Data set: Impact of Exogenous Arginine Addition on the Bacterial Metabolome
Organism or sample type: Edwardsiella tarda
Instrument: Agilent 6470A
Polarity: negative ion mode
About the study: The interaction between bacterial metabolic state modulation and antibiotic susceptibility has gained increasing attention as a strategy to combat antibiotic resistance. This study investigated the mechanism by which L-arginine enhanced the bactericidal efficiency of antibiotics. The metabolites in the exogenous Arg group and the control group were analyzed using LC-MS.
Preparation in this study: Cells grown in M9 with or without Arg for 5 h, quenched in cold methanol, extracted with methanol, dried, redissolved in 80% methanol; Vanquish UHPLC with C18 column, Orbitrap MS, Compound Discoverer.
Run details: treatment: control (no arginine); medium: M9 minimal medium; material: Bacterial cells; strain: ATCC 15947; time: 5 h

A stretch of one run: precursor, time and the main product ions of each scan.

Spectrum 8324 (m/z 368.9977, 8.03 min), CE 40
m/z (Th)	int
78.9578	184
95.8812	40
110.9837	106
136.9315	73
164.9263	186
167.0102	96
174.9543	54
199.1695	525
200.1731	999
201.1759	184
240.8021	48
252.9874	44
254.9903	40
283.9426	44
328.9847	116
348.9906	44
367.2704	47
368.9961	134

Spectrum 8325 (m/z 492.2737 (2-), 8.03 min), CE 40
m/z (Th)	int
72.0066	171
78.9576	257
86.2632	163
109.1415	178
115.2756	167
124.3054	162
128.1540	146
152.9944	365
208.7964	151
218.2843	313
218.3265	503
224.8685	229
227.2015	999
253.2184	321
255.2326	539
267.2332	585
274.9919	152
280.5221	156
295.2250	152
295.2631	268
401.4169	156
424.2487	301
441.1830	185
492.2702	421
819.3448	182
833.0695	179
983.8283	172

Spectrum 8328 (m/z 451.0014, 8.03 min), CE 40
m/z (Th)	int
78.9580	532
110.9747	240
110.9840	152
123.1578	155
167.0111	255
225.1856	164
232.8142	154
253.2168	999
283.2300	267
283.2646	886
320.8577	148
390.9839	175
410.9882	207

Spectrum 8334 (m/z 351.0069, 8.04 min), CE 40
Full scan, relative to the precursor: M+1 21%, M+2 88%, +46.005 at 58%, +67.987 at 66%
m/z (Th)	int
51.0636	133
135.9215	184
178.9916	220
218.1220	166
218.8291	448
218.8556	999
226.9929	202
246.9999	196
290.9836	281
310.9947	360

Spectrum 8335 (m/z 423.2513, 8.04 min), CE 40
m/z (Th)	int
78.9579	234
88.9036	43
140.0112	51
152.9945	129
167.0094	53
191.7973	45
196.0355	72
225.1854	446
226.1890	999
227.2007	280
255.2326	505
278.9845	66
298.9928	62
382.9957	54
399.8596	47
402.9774	58

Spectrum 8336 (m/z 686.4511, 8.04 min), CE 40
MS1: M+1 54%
m/z (Th)	int
56.0235	51
78.9577	199
97.9181	61
152.9954	84
157.0608	60
224.8641	116
248.0700	54
253.2149	54
267.2330	999
311.8120	61
566.8057	59
667.2748	61
686.4535	273

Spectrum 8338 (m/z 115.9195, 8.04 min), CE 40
m/z (Th)	int
99.9245	328
100.9245	14
115.9196	999

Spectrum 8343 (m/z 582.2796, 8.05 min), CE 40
m/z (Th)	int
78.9577	414
96.9680	70
114.0599	44
146.9599	240
152.9947	999
161.0502	42
174.9551	676
242.9432	295
307.8477	44
310.8920	44
310.9284	211
316.2129	47
367.3339	43
378.9260	61
381.2038	241
554.4380	50
577.9616	48
582.2816	220

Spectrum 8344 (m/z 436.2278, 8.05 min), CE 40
m/z (Th)	int
78.9580	197
163.0006	65
164.9262	135
174.9550	103
216.9893	91
219.2070	487
239.2021	284
240.2042	999
252.9888	83
268.2372	150
269.2130	456
269.2410	197
272.7783	69
272.9955	96
293.0031	107
346.9186	330
347.9862	100
407.2551	85

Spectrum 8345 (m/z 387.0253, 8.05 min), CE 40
m/z (Th)	int
71.8838	123
112.9846	286
114.9885	190
126.9679	128
218.7733	999
222.9989	185
260.1684	125
326.9894	196
366.9911	160
369.0916	153

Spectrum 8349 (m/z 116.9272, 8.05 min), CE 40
m/z (Th)	int
99.9245	185
100.9246	35
116.9276	999

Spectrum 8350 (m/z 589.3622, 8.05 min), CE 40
m/z (Th)	int
78.9578	275
95.9331	51
112.9843	756
152.9948	190
180.9717	115
196.0381	44
225.1849	65
248.9600	358
249.1521	75
265.1297	96
267.2328	999
316.9473	195
453.2260	61
589.3640	524
